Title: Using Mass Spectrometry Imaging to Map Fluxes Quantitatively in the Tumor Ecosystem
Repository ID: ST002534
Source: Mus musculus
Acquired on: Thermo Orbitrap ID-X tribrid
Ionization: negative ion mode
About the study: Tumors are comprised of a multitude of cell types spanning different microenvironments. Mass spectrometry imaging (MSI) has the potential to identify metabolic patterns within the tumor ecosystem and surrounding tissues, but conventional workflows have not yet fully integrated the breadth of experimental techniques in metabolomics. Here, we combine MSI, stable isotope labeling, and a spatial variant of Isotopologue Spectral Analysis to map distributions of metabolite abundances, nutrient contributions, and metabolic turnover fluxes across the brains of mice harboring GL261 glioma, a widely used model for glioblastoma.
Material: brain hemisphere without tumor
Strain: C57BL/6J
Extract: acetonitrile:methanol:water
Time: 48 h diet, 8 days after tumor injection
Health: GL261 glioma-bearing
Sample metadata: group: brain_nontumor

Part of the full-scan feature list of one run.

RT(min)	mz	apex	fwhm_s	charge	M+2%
10.07	98.025	4.2e3	16	-	-
10.07	142.051	2.4e3	31	-	-
10.07	179.056	2.1e3	29	-	-
10.07	116.959	1.8e3	14	-	-
10.10	105.936	6.7e3	6	-	-
10.10	87.009	5.1e3	16	-	-
10.10	111.009	2.8e3	26	-	-
10.10	200.953	2.7e3	27	-	-
10.10	97.041	2.2e3	26	-	-
10.10	101.061	1.5e3	37	-	-
10.14	87.003	2.5e3	14	-	-
10.14	93.009	2.4e3	27	-	-
10.14	74.025	2.3e3	8	-	-
10.14	157.087	1.4e3	68	-	-
10.17	95.980	8.4e3	29	-	-
10.17	100.986	6.9e3	16	-	-
10.17	138.935	6.4e3	35	-	-
10.17	113.036	1.5e3	29	-	-
10.17	127.897	1.3e3	85	-	-
10.20	90.971	5.6e3	31	-	-
10.20	118.998	5.3e3	6	-	-
10.20	178.051	4.4e3	14	-	-
10.20	80.965	3.1e3	39	-	-
10.20	200.953	2.8e3	12	-	-
10.20	75.009	2.8e3	12	-	-
10.20	149.009	2.1e3	12	-	-
10.20	561.822	1.9e3	6	-	-
10.20	100.040	1.6e3	37	-	-
10.23	173.496	5.0e3	14	-	-
10.23	117.929	4.8e3	24	-	-
10.23	272.883	4.6e3	10	-	-
10.23	172.958	3.5e3	55	-	-
10.23	124.040	2.7e3	29	-	-
10.23	760.903	2.5e3	55	-	-
10.23	245.879	1.8e3	12	-	-
10.23	91.030	1.7e3	18	-	-
10.23	351.311	1.6e3	18	-	-
10.27	87.009	6.0e3	18	-	-
10.27	549.849	4.9e3	139	-	-
10.27	84.009	1.7e3	69	-	-
